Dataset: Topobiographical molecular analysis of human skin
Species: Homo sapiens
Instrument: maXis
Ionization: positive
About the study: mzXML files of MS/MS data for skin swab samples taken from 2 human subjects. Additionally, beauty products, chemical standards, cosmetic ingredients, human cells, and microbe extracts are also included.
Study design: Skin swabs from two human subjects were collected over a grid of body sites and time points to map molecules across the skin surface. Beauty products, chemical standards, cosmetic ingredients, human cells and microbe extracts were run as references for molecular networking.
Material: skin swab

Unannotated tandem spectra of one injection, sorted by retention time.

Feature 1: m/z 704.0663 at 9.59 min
# Vs, over 70%
365.136
# M, 10 to 30%
366.140	281.246
# W, up to 10%
702.552	701.535	700.984	700.852	700.532	309.279	279.237

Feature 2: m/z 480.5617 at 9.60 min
# Vs, over 70%
256.262	183.211	141.112
# S, 30 to 70%
465.413	465.382	435.365	371.094	358.174	297.083	125.098

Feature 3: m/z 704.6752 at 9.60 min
# Vs, over 70%
365.135
# M, 10 to 30%
702.561	366.138	309.277
# W, up to 10%
702.622	702.518	301.267	281.247	231.194	173.154

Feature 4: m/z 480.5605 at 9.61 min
# Vs, over 70%
256.266	141.113
# S, 30 to 70%
435.365	373.231	283.179	280.855	257.262	241.262	200.201	133.088

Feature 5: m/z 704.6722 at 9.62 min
# Vs, over 70%
365.135
# M, 10 to 30%
702.619	366.140	309.277	281.244
# W, up to 10%
701.546	367.144	311.292	282.254	267.174

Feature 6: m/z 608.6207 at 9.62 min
# Vs, over 70%
590.552
# S, 30 to 70%
262.254
# M, 10 to 30%
606.531	605.496	592.546	591.562	572.548	560.542	351.288	175.131

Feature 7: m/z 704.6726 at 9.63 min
# Vs, over 70%
365.137
# M, 10 to 30%
366.139	281.246
# W, up to 10%
702.627	702.532	701.573	311.290	309.278	282.249	173.154

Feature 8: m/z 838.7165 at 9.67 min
# Vs, over 70%
835.702	310.284	269.247	227.201	175.131	173.155
# S, 30 to 70%
836.681	835.600	233.169	117.091

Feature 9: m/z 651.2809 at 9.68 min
# Vs, over 70%
337.105
# M, 10 to 30%
338.108	309.277	255.230
# W, up to 10%
648.573	339.109	307.266	282.253	281.247	256.234

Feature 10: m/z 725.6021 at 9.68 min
# Vs, over 70%
723.053	722.550
# S, 30 to 70%
723.560
# M, 10 to 30%
724.056	714.559	173.151
# W, up to 10%
381.117	309.274	233.176	115.113

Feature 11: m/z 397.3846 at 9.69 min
# Vs, over 70%
395.367
# S, 30 to 70%
377.329	183.116	173.132	119.082	118.075	107.967	107.045
# M, 10 to 30%
129.070	122.064

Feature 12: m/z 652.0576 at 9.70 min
# Vs, over 70%
337.105
# S, 30 to 70%
338.107
# M, 10 to 30%
309.275
# W, up to 10%
650.553	649.570	648.576	339.110	281.244	256.230	255.232

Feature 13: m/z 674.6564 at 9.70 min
# Vs, over 70%
365.133
# S, 30 to 70%
337.106
# M, 10 to 30%
671.564	457.354	309.276	308.263	307.259	283.262	282.245	281.249

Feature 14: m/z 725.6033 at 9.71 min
# Vs, over 70%
723.052	722.550
# S, 30 to 70%
723.555
# M, 10 to 30%
724.056	115.110
# W, up to 10%
714.545	714.038	381.113	175.133	173.155

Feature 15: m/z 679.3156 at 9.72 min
# Vs, over 70%
365.136
# S, 30 to 70%
366.139	337.104
# M, 10 to 30%
361.240
# W, up to 10%
676.608	367.142	338.108	283.261	281.252	269.256

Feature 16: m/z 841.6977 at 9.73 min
# Vs, over 70%
839.135	838.633
# S, 30 to 70%
839.637
# M, 10 to 30%
840.139	175.132	173.153	117.093
# W, up to 10%
233.178	231.193	227.198

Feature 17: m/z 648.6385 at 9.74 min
# Vs, over 70%
337.104
# S, 30 to 70%
255.232
# W, up to 10%
646.475	645.518	645.486	338.105	309.278	295.191	256.240	133.086

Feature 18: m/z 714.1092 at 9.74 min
# Vs, over 70%
711.507	327.758
# S, 30 to 70%
712.080	712.024	696.453	630.550	363.176	298.738	233.172	173.152

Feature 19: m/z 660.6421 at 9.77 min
# Vs, over 70%
281.247
# S, 30 to 70%
317.177	310.281	309.276	283.263	227.200
# M, 10 to 30%
657.492	643.555	284.260	255.231

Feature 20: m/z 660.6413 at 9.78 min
# Vs, over 70%
281.246
# S, 30 to 70%
657.511	282.248	269.244	253.215	227.204
# M, 10 to 30%
309.278	283.261	255.232	109.101

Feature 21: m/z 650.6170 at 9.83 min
# Vs, over 70%
337.105
# M, 10 to 30%
648.576	338.105
# W, up to 10%
339.107	255.233	228.207	227.205	153.127	134.120	109.102

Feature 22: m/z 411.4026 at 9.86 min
# Vs, over 70%
275.285	137.140	119.079
# S, 30 to 70%
364.319	209.121	164.155	156.092	149.128	147.113	141.112

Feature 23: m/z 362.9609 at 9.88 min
# Vs, over 70%
163.076
# S, 30 to 70%
226.949	164.078	105.034
# M, 10 to 30%
345.154	343.156	320.229	297.166	158.963	106.037

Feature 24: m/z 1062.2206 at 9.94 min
# Vs, over 70%
141.113
# M, 10 to 30%
961.095	601.608	359.191	142.117	112.089
# W, up to 10%
940.871	622.781	584.876	179.106

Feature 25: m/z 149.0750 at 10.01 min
# Vs, over 70%
105.034
# M, 10 to 30%
138.047	130.965	129.951	128.953	113.959	110.008	107.052	106.039
# W, up to 10%
112.955
